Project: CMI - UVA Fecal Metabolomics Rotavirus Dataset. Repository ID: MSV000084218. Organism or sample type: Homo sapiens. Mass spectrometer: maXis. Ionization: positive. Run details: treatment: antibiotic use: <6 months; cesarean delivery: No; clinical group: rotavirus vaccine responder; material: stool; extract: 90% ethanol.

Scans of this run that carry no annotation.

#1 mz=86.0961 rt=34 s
84.959, 5 / 86.061, 28 / 86.097, 100

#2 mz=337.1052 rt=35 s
84.963, 3 / 86.095, 6 / 129.053, 3 / 132.078, 3 / 132.101, 15 / 133.009, 4 / 140.042, 3 / 160.947, 3 / 162.017, 3 / 176.979, 3 / 186.111, 3 / 202.111, 3 / 224.030, 3 / 242.011, 3 / 254.105, 4 / 265.168, 4 / 320.166, 3 / 337.105, 100

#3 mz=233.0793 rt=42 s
84.960, 86 / 86.097, 16 / 99.081, 18 / 102.060, 16 / 114.036, 35 / 125.986, 32 / 130.046, 17 / 144.958, 23 / 147.044, 15 / 158.117, 17 / 162.970, 70 / 163.024, 15 / 184.981, 19 / 190.962, 19 / 209.986, 15 / 210.978, 15 / 219.054, 17 / 233.080, 100

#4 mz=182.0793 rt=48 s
79.056, 8 / 97.967, 26 / 110.099, 9 / 112.955, 12 / 113.963, 31 / 115.942, 9 / 117.021, 9 / 123.040, 8 / 128.045, 9 / 131.980, 13 / 140.045, 21 / 141.957, 55 / 149.054, 9 / 153.132, 9 / 159.970, 100 / 165.043, 13 / 177.977, 11 / 179.114, 12

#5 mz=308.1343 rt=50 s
81.033, 35 / 86.097, 16 / 98.095, 22 / 116.964, 24 / 121.063, 17 / 126.054, 16 / 149.062, 21 / 170.994, 17 / 174.115, 18 / 182.114, 27 / 202.071, 21 / 231.090, 17 / 244.121, 72 / 262.123, 34 / 272.119, 55 / 283.037, 27 / 290.124, 100 / 291.126, 21

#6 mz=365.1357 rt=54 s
120.997, 8 / 126.053, 7 / 149.962, 7 / 158.098, 7 / 165.992, 11 / 169.086, 7 / 170.063, 13 / 177.013, 8 / 185.074, 7 / 188.033, 8 / 229.098, 7 / 233.088, 9 / 247.108, 14 / 265.020, 7 / 268.953, 9 / 297.982, 8 / 335.056, 7 / 365.139, 100

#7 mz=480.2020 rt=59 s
120.081, 75 / 121.081, 7 / 166.086, 100 / 167.092, 13 / 327.046, 6

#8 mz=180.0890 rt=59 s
84.951, 14 / 95.045, 12 / 95.975, 11 / 105.018, 13 / 111.968, 10 / 136.956, 10 / 143.056, 11 / 145.047, 11 / 148.129, 16 / 150.052, 15 / 153.957, 13 / 159.969, 11 / 161.013, 10 / 163.027, 10 / 168.032, 20 / 168.927, 10 / 170.024, 10 / 180.088, 100

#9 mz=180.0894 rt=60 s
84.957, 21 / 89.060, 9 / 97.970, 7 / 115.965, 11 / 118.949, 9 / 119.003, 10 / 119.034, 10 / 136.073, 9 / 136.936, 9 / 136.958, 12 / 140.953, 11 / 150.043, 11 / 157.053, 7 / 157.969, 10 / 162.975, 9 / 165.054, 12 / 167.043, 7 / 180.090, 100

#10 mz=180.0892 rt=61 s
84.961, 24 / 95.048, 11 / 115.057, 8 / 124.978, 9 / 126.050, 12 / 126.953, 12 / 135.032, 12 / 136.953, 15 / 138.999, 10 / 139.033, 12 / 145.016, 9 / 145.104, 11 / 150.055, 18 / 153.036, 9 / 155.052, 10 / 161.010, 11 / 162.089, 12 / 180.090, 100

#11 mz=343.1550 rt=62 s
105.034, 61 / 120.081, 100 / 121.085, 7 / 149.060, 5 / 163.076, 84 / 166.087, 76 / 167.085, 4 / 245.967, 4 / 295.067, 5 / 329.088, 4

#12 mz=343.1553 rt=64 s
85.083, 6 / 105.034, 38 / 120.080, 100 / 121.081, 5 / 131.002, 5 / 131.045, 7 / 135.065, 4 / 155.186, 5 / 163.077, 33 / 166.087, 82 / 167.091, 8

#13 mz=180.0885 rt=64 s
84.959, 14 / 90.905, 12 / 90.948, 12 / 97.971, 18 / 97.983, 12 / 100.933, 13 / 102.948, 12 / 123.044, 11 / 129.979, 14 / 133.007, 12 / 138.048, 19 / 139.968, 14 / 148.046, 12 / 148.982, 15 / 153.134, 13 / 161.019, 16 / 169.103, 13 / 180.087, 100

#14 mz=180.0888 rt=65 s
78.031, 11 / 78.997, 13 / 84.960, 26 / 85.028, 10 / 91.038, 10 / 112.049, 8 / 116.948, 10 / 123.041, 12 / 131.025, 11 / 132.959, 9 / 134.926, 11 / 138.116, 11 / 139.065, 11 / 139.963, 10 / 141.957, 16 / 150.055, 22 / 162.076, 19 / 180.088, 100

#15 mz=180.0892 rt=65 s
84.960, 25 / 93.068, 7 / 96.999, 5 / 110.071, 7 / 118.943, 15 / 124.038, 7 / 129.977, 5 / 131.147, 8 / 133.016, 5 / 139.965, 5 / 141.966, 8 / 145.014, 7 / 145.047, 7 / 148.038, 7 / 150.055, 13 / 151.028, 6 / 161.010, 10 / 180.089, 100

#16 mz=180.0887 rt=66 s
84.958, 13 / 96.994, 9 / 110.033, 8 / 111.970, 6 / 113.964, 8 / 131.036, 10 / 136.954, 8 / 139.963, 9 / 141.026, 8 / 148.975, 11 / 150.056, 16 / 154.963, 9 / 155.053, 12 / 161.014, 16 / 162.065, 9 / 167.049, 15 / 171.052, 11 / 180.087, 100

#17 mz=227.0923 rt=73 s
86.054, 9 / 105.033, 70 / 105.068, 13 / 111.984, 9 / 114.970, 8 / 120.079, 10 / 134.902, 8 / 149.060, 100 / 155.007, 9 / 159.043, 10 / 167.074, 19 / 179.982, 10 / 181.098, 9 / 184.946, 16 / 186.980, 9 / 188.974, 8 / 191.014, 12 / 191.051, 11

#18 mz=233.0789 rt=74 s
84.958, 23 / 95.090, 6 / 97.021, 6 / 105.033, 9 / 113.100, 5 / 116.968, 6 / 125.985, 17 / 128.987, 7 / 144.955, 7 / 144.993, 7 / 146.995, 8 / 163.011, 5 / 163.027, 7 / 181.037, 16 / 193.005, 9 / 205.992, 7 / 208.973, 9 / 233.081, 100

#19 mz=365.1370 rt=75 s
106.037, 7 / 135.115, 6 / 144.076, 6 / 156.053, 10 / 168.082, 6 / 169.083, 10 / 173.111, 9 / 205.084, 8 / 206.077, 8 / 220.992, 7 / 224.036, 8 / 243.108, 8 / 247.111, 10 / 255.954, 9 / 290.989, 7 / 294.116, 7 / 350.126, 13 / 365.139, 100

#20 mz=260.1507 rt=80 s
86.059, 13 / 113.057, 11 / 135.949, 15 / 145.080, 11 / 151.966, 11 / 153.057, 16 / 156.108, 11 / 160.993, 11 / 166.986, 14 / 177.008, 11 / 196.131, 18 / 197.130, 13 / 198.126, 11 / 214.146, 41 / 217.059, 11 / 219.174, 16 / 242.138, 65 / 260.152, 100

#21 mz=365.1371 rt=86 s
112.991, 9 / 144.051, 8 / 149.026, 8 / 171.012, 10 / 181.968, 17 / 186.014, 8 / 197.997, 8 / 206.034, 8 / 212.130, 10 / 243.106, 12 / 252.041, 10 / 252.149, 8 / 260.891, 8 / 273.008, 8 / 275.044, 11 / 277.071, 13 / 360.956, 8 / 365.139, 100

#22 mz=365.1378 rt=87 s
99.042, 7 / 125.072, 7 / 134.060, 7 / 189.000, 9 / 208.049, 8 / 209.008, 8 / 214.060, 8 / 217.067, 9 / 218.015, 8 / 239.990, 8 / 241.215, 8 / 262.102, 7 / 266.927, 7 / 275.937, 8 / 293.987, 11 / 303.279, 8 / 335.134, 10 / 365.137, 100

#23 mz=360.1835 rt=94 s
105.035, 11 / 130.980, 4 / 163.076, 100 / 164.075, 10 / 165.082, 5 / 169.023, 5 / 173.010, 5 / 187.034, 4 / 192.004, 5 / 202.054, 5 / 220.877, 5 / 253.006, 5 / 273.104, 4 / 287.995, 5 / 292.102, 5 / 321.129, 6 / 333.189, 5 / 334.971, 4

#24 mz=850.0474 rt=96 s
153.985, 9 / 175.988, 8 / 176.912, 8 / 205.878, 7 / 228.915, 15 / 256.960, 8 / 317.938, 13 / 333.925, 8 / 348.994, 9 / 543.976, 9 / 609.068, 7 / 622.036, 9 / 635.334, 7 / 675.976, 20 / 801.423, 7 / 808.003, 100 / 809.007, 12 / 850.047, 11

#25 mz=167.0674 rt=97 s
81.071, 10 / 84.959, 100 / 97.063, 8 / 102.971, 22 / 109.068, 11 / 112.992, 6 / 120.080, 8 / 124.089, 5 / 130.952, 10 / 140.105, 8 / 141.057, 8 / 143.990, 14 / 155.025, 12 / 167.067, 23

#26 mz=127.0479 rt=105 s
82.066, 15 / 84.961, 41 / 85.961, 4 / 86.953, 8 / 90.017, 9 / 101.059, 8 / 107.953, 7 / 109.028, 16 / 110.030, 12 / 110.976, 8 / 127.047, 100

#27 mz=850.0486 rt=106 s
138.053, 7 / 234.964, 8 / 243.945, 7 / 245.935, 17 / 248.922, 12 / 258.968, 7 / 300.931, 7 / 301.936, 7 / 319.928, 13 / 500.997, 7 / 523.954, 8 / 551.990, 7 / 571.614, 7 / 675.968, 10 / 694.979, 7 / 808.007, 100 / 809.002, 26 / 850.045, 19

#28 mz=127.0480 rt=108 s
79.053, 10 / 80.992, 11 / 84.960, 55 / 85.006, 4 / 85.027, 11 / 88.065, 15 / 98.070, 8 / 100.071, 14 / 101.056, 12 / 102.968, 11 / 109.028, 27 / 109.059, 10 / 110.024, 23 / 116.964, 9 / 127.049, 100

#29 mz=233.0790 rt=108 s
84.959, 37 / 85.026, 8 / 102.969, 6 / 105.022, 9 / 106.040, 7 / 116.977, 7 / 125.984, 15 / 134.049, 7 / 143.998, 13 / 180.977, 8 / 181.041, 8 / 187.027, 7 / 190.963, 20 / 193.004, 19 / 197.016, 11 / 211.008, 10 / 214.141, 7 / 233.079, 100

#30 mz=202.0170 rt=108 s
88.933, 20 / 97.065, 18 / 97.971, 13 / 118.946, 28 / 125.987, 20 / 136.953, 19 / 141.957, 86 / 142.984, 18 / 149.012, 34 / 156.142, 14 / 158.975, 21 / 158.997, 16 / 159.971, 100 / 161.011, 15 / 168.043, 24 / 177.983, 37 / 181.041, 14 / 185.994, 15

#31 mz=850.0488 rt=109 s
185.947, 11 / 196.944, 11 / 227.926, 30 / 228.913, 12 / 245.936, 16 / 247.930, 9 / 265.894, 8 / 330.777, 8 / 420.988, 11 / 523.941, 9 / 563.985, 8 / 609.401, 10 / 654.441, 9 / 668.567, 8 / 678.003, 8 / 808.001, 100 / 809.019, 37 / 850.049, 19

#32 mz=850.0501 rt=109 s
164.961, 8 / 197.896, 8 / 232.928, 14 / 233.080, 8 / 235.979, 10 / 236.959, 11 / 245.942, 13 / 270.921, 10 / 292.936, 7 / 299.089, 7 / 299.934, 12 / 333.812, 12 / 431.690, 8 / 471.978, 16 / 563.968, 22 / 672.355, 9 / 808.007, 100 / 809.018, 20

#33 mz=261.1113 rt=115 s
87.030, 55 / 119.933, 38 / 130.954, 39 / 169.052, 30 / 184.946, 42 / 188.071, 34 / 191.028, 28 / 194.996, 34 / 197.015, 42 / 200.128, 28 / 208.118, 28 / 214.147, 100 / 215.021, 32 / 215.147, 43 / 232.150, 27 / 242.138, 27 / 243.082, 28 / 243.220, 33

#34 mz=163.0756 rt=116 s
83.047, 12 / 84.960, 100 / 85.028, 11 / 91.012, 13 / 94.029, 15 / 98.976, 14 / 100.971, 12 / 102.970, 12 / 105.032, 58 / 106.038, 26 / 118.945, 12 / 125.990, 11 / 136.956, 11 / 144.877, 11 / 146.084, 11 / 146.943, 12 / 147.064, 12 / 163.079, 56

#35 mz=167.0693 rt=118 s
75.042, 13 / 84.959, 100 / 86.957, 9 / 95.089, 16 / 105.029, 9 / 106.994, 10 / 120.080, 13 / 120.981, 10 / 124.011, 9 / 125.983, 22 / 134.038, 16 / 137.074, 12 / 143.996, 34 / 149.014, 11 / 167.067, 21

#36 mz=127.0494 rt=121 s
81.035, 19 / 81.068, 6 / 82.027, 5 / 83.048, 8 / 84.041, 14 / 84.959, 62 / 86.028, 6 / 99.001, 7 / 99.044, 8 / 99.080, 6 / 102.970, 6 / 104.965, 8 / 108.988, 6 / 109.027, 14 / 110.026, 26 / 112.965, 11 / 117.014, 7 / 127.050, 100

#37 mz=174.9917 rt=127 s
84.960, 100 / 97.066, 24 / 105.035, 31 / 106.036, 16 / 115.035, 17 / 118.071, 18 / 118.997, 17 / 121.072, 22 / 125.002, 17 / 128.051, 18 / 129.022, 21 / 131.005, 15 / 146.999, 42 / 149.016, 25 / 156.013, 16 / 165.997, 14 / 167.018, 21 / 172.988, 16

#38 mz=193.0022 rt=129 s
84.958, 100 / 100.934, 12 / 108.989, 12 / 119.003, 20 / 120.982, 16 / 123.021, 27 / 128.991, 24 / 135.042, 14 / 146.994, 23 / 149.113, 14 / 157.015, 19 / 162.019, 13 / 164.983, 13 / 165.005, 39 / 174.971, 13 / 183.019, 17 / 191.081, 12 / 193.003, 55

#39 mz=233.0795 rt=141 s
84.960, 19 / 98.071, 5 / 101.061, 5 / 105.034, 14 / 113.963, 4 / 121.068, 4 / 125.986, 10 / 144.002, 8 / 144.959, 13 / 162.972, 9 / 163.029, 7 / 164.004, 5 / 173.083, 4 / 183.005, 4 / 193.984, 4 / 207.055, 4 / 209.034, 5 / 233.081, 100

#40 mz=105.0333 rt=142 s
77.038, 9 / 79.053, 8 / 81.034, 10 / 95.052, 8 / 97.027, 14 / 105.034, 100

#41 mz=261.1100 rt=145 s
82.975, 21 / 118.944, 22 / 123.122, 23 / 141.024, 26 / 142.189, 23 / 147.119, 30 / 156.986, 23 / 174.140, 22 / 187.030, 26 / 189.009, 22 / 205.019, 26 / 207.044, 27 / 209.077, 43 / 212.061, 44 / 214.144, 100 / 229.148, 27 / 242.146, 35 / 243.137, 23

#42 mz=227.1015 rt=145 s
77.005, 8 / 84.951, 9 / 87.041, 8 / 98.977, 7 / 105.034, 16 / 128.959, 9 / 143.940, 6 / 149.060, 100 / 152.104, 7 / 156.081, 7 / 163.941, 7 / 181.100, 6 / 182.011, 6 / 185.979, 6 / 186.991, 7 / 193.097, 7 / 202.071, 6 / 209.093, 15

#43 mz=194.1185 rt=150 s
89.062, 16 / 95.046, 10 / 107.047, 23 / 117.007, 12 / 117.090, 12 / 120.084, 12 / 121.031, 15 / 128.987, 11 / 133.009, 11 / 133.089, 18 / 135.045, 80 / 136.047, 17 / 137.961, 10 / 139.037, 11 / 142.058, 10 / 164.987, 10 / 181.065, 15 / 194.115, 100

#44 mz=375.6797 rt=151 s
84.041, 18 / 84.079, 22 / 115.085, 54 / 116.070, 25 / 126.054, 48 / 138.006, 16 / 138.056, 100 / 139.062, 20 / 144.066, 59 / 146.062, 35 / 168.069, 32 / 188.071, 32 / 199.096, 18 / 205.097, 49 / 215.145, 21 / 216.123, 35 / 244.130, 25 / 341.173, 52

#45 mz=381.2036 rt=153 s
84.080, 6 / 115.052, 5 / 118.065, 9 / 120.083, 8 / 132.079, 6 / 136.077, 8 / 138.054, 10 / 143.073, 9 / 144.078, 10 / 146.060, 23 / 170.061, 8 / 186.077, 5 / 188.072, 100 / 189.074, 8 / 202.040, 16 / 205.099, 34 / 206.102, 6 / 356.199, 6

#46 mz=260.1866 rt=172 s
84.079, 7 / 85.028, 100 / 93.068, 5 / 114.037, 4 / 201.111, 22 / 207.138, 6 / 209.152, 7 / 260.188, 91

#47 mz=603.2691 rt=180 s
153.023, 8 / 171.032, 4 / 209.049, 19 / 227.059, 35 / 245.071, 41 / 263.082, 38 / 415.166, 100 / 416.169, 19 / 433.178, 6

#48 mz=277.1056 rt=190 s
81.070, 8 / 86.098, 7 / 99.043, 7 / 105.069, 11 / 107.047, 9 / 132.963, 8 / 145.039, 8 / 148.068, 8 / 162.062, 7 / 202.107, 7 / 204.107, 7 / 209.085, 8 / 224.041, 7 / 243.178, 7 / 259.137, 13 / 260.208, 10 / 262.166, 8 / 277.105, 100

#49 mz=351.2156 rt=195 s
99.043, 4 / 99.083, 4 / 109.064, 6 / 109.106, 4 / 119.086, 7 / 120.082, 4 / 121.067, 5 / 125.098, 5 / 127.074, 4 / 135.081, 4 / 145.105, 8 / 181.089, 4 / 195.101, 7 / 197.069, 7 / 263.104, 5 / 317.208, 4 / 349.200, 87 / 351.217, 100

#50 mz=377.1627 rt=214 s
105.034, 7 / 149.061, 5 / 160.990, 10 / 179.002, 9 / 197.012, 5 / 197.083, 13 / 215.021, 10 / 258.102, 100 / 259.104, 14 / 295.086, 7

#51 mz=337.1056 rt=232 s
95.083, 9 / 96.081, 5 / 99.081, 5 / 100.078, 5 / 105.074, 5 / 115.053, 5 / 130.082, 5 / 144.082, 5 / 145.092, 5 / 147.097, 4 / 159.117, 4 / 172.067, 4 / 201.168, 5 / 291.144, 5 / 301.179, 6 / 335.178, 9 / 335.216, 8 / 337.108, 100

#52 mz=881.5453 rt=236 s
147.117, 6 / 157.102, 4 / 159.118, 5 / 199.149, 5 / 213.165, 9 / 245.152, 8 / 247.172, 5 / 337.258, 5 / 355.264, 100 / 356.269, 29 / 357.280, 13 / 373.275, 80 / 374.278, 22 / 375.281, 5 / 381.314, 5 / 391.285, 15 / 475.336, 5

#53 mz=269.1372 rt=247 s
79.054, 7 / 81.069, 7 / 95.082, 7 / 98.974, 7 / 120.996, 12 / 121.066, 11 / 121.099, 7 / 122.076, 8 / 128.062, 7 / 132.081, 7 / 133.095, 7 / 137.060, 7 / 149.063, 7 / 174.067, 7 / 201.042, 7 / 219.176, 9 / 237.175, 7 / 269.141, 100

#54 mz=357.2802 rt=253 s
81.069, 12 / 85.030, 13 / 95.086, 16 / 105.034, 36 / 105.071, 11 / 109.096, 17 / 121.103, 20 / 133.102, 17 / 135.119, 28 / 147.116, 25 / 149.134, 14 / 161.134, 25 / 163.076, 26 / 163.151, 17 / 175.150, 12 / 235.171, 12 / 355.269, 28 / 357.281, 100

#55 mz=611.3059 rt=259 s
97.104, 12 / 99.045, 11 / 115.061, 11 / 119.083, 12 / 126.098, 11 / 151.128, 14 / 171.105, 12 / 197.081, 19 / 225.110, 14 / 229.140, 13 / 263.163, 12 / 337.103, 11 / 383.216, 16 / 423.197, 14 / 608.311, 17 / 609.282, 16 / 609.343, 18 / 611.310, 100

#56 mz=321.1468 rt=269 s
97.103, 58 / 105.068, 18 / 107.084, 28 / 136.110, 20 / 148.057, 19 / 171.033, 56 / 189.047, 25 / 189.114, 42 / 207.062, 18 / 209.048, 25 / 227.059, 51 / 227.113, 20 / 245.069, 100 / 263.081, 88 / 278.212, 45 / 301.109, 25 / 301.303, 18 / 319.186, 21

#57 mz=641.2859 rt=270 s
117.068, 12 / 121.102, 20 / 125.095, 20 / 171.035, 13 / 189.111, 17 / 209.046, 15 / 209.126, 13 / 227.062, 21 / 227.127, 32 / 245.069, 32 / 263.080, 42 / 301.093, 15 / 337.107, 30 / 453.184, 38 / 551.297, 11 / 638.339, 14 / 639.314, 12 / 641.281, 100

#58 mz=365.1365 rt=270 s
93.068, 6 / 95.047, 7 / 119.085, 9 / 123.043, 7 / 131.004, 8 / 137.134, 6 / 162.975, 6 / 163.078, 8 / 183.064, 8 / 229.148, 6 / 248.097, 5 / 274.094, 7 / 275.197, 19 / 317.162, 7 / 320.219, 6 / 363.215, 7 / 363.262, 8 / 365.139, 100

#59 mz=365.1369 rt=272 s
79.050, 9 / 81.039, 8 / 81.069, 8 / 133.099, 10 / 133.966, 7 / 149.063, 11 / 152.994, 12 / 178.120, 7 / 180.987, 11 / 191.039, 7 / 194.124, 7 / 232.141, 7 / 247.801, 7 / 268.137, 7 / 275.209, 9 / 305.152, 7 / 331.266, 7 / 365.140, 100

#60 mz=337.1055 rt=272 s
77.041, 3 / 81.068, 4 / 109.101, 5 / 133.100, 4 / 135.116, 3 / 266.192, 3 / 321.262, 5 / 335.219, 70 / 337.107, 100

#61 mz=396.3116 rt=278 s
85.028, 55 / 86.033, 5 / 109.099, 8 / 119.088, 4 / 125.103, 4 / 135.118, 3 / 144.105, 3 / 151.079, 3 / 214.073, 3 / 217.195, 5 / 231.090, 3 / 286.066, 3 / 288.144, 4 / 335.150, 4 / 337.244, 4 / 344.012, 3 / 394.233, 3 / 396.315, 100

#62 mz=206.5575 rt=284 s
93.000, 4 / 105.033, 100 / 152.968, 4 / 160.988, 9 / 177.010, 4 / 179.004, 10 / 197.010, 15 / 198.017, 7 / 204.051, 4

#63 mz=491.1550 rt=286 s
85.028, 7 / 105.032, 21 / 106.036, 7 / 109.102, 5 / 111.080, 5 / 111.120, 4 / 127.117, 4 / 149.062, 21 / 160.991, 5 / 184.072, 4 / 197.013, 16 / 215.022, 7 / 334.098, 100 / 335.098, 10 / 475.116, 5

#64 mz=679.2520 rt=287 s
83.084, 8 / 93.071, 9 / 149.056, 14 / 163.073, 8 / 197.012, 12 / 209.114, 7 / 227.129, 7 / 267.060, 7 / 337.105, 47 / 338.110, 24 / 363.183, 8 / 365.136, 100 / 366.080, 8 / 366.141, 31 / 469.048, 8 / 619.214, 11 / 636.194, 9 / 655.192, 7

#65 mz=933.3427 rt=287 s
121.066, 10 / 149.059, 22 / 160.988, 14 / 179.001, 22 / 197.012, 15 / 215.024, 11 / 285.055, 9 / 311.128, 10 / 337.111, 12 / 372.312, 15 / 373.227, 16 / 389.093, 23 / 451.037, 14 / 469.046, 57 / 619.225, 100 / 620.233, 36 / 637.251, 10 / 669.335, 13

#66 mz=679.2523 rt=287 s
131.084, 8 / 142.099, 6 / 149.061, 13 / 160.990, 17 / 178.999, 13 / 184.071, 10 / 210.889, 6 / 242.042, 6 / 245.071, 9 / 246.979, 8 / 337.108, 60 / 338.107, 14 / 365.137, 100 / 365.187, 6 / 366.144, 18 / 469.040, 9 / 619.225, 15 / 637.196, 9

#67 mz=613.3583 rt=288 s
97.100, 29 / 107.086, 28 / 125.099, 55 / 127.112, 25 / 135.118, 33 / 163.109, 61 / 171.105, 29 / 227.127, 100 / 337.110, 45 / 369.232, 24 / 387.236, 54 / 425.252, 59 / 453.251, 75 / 595.329, 39 / 596.352, 28 / 609.907, 27 / 610.332, 34 / 611.337, 24

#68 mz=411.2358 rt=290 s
79.055, 6 / 81.069, 7 / 91.050, 8 / 106.080, 6 / 125.096, 6 / 135.070, 7 / 141.066, 7 / 149.059, 13 / 151.065, 6 / 221.184, 7 / 253.101, 6 / 260.993, 6 / 271.073, 11 / 276.104, 7 / 335.033, 7 / 387.203, 6 / 397.323, 6 / 411.239, 100

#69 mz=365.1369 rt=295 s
97.102, 7 / 111.119, 7 / 121.098, 11 / 131.073, 9 / 136.074, 13 / 168.811, 8 / 179.112, 8 / 181.130, 8 / 201.126, 8 / 211.104, 9 / 219.142, 8 / 223.092, 7 / 231.139, 9 / 243.098, 12 / 250.184, 8 / 296.093, 8 / 344.125, 10 / 365.140, 100

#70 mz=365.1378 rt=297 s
95.007, 7 / 99.080, 6 / 111.077, 7 / 123.083, 6 / 147.117, 7 / 182.055, 7 / 197.103, 6 / 205.021, 6 / 243.019, 6 / 249.082, 9 / 261.195, 6 / 261.990, 8 / 281.052, 8 / 281.159, 9 / 297.135, 8 / 301.696, 6 / 330.279, 7 / 365.139, 100

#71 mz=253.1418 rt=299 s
79.052, 16 / 85.099, 16 / 98.974, 18 / 109.104, 20 / 111.069, 19 / 115.060, 20 / 118.980, 13 / 123.044, 18 / 140.989, 25 / 164.992, 29 / 165.163, 14 / 174.991, 12 / 195.142, 11 / 197.019, 27 / 197.156, 13 / 231.076, 15 / 236.171, 12 / 253.144, 100

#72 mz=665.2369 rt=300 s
89.058, 9 / 124.078, 5 / 149.059, 7 / 221.139, 5 / 337.106, 52 / 338.111, 18 / 351.119, 100 / 352.123, 17 / 662.387, 5 / 663.380, 5

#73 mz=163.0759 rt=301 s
100.000, 13 / 105.034, 71 / 109.066, 9 / 119.051, 22 / 135.081, 7 / 138.977, 8 / 145.106, 12 / 153.096, 8 / 163.077, 100

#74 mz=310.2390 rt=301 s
79.051, 63 / 81.073, 67 / 88.952, 59 / 125.063, 61 / 131.001, 52 / 133.086, 65 / 151.115, 100 / 159.120, 53 / 193.117, 69 / 207.075, 57 / 216.056, 55 / 221.041, 57 / 240.100, 52 / 246.199, 59 / 247.206, 63 / 275.205, 59 / 293.214, 69 / 295.226, 99
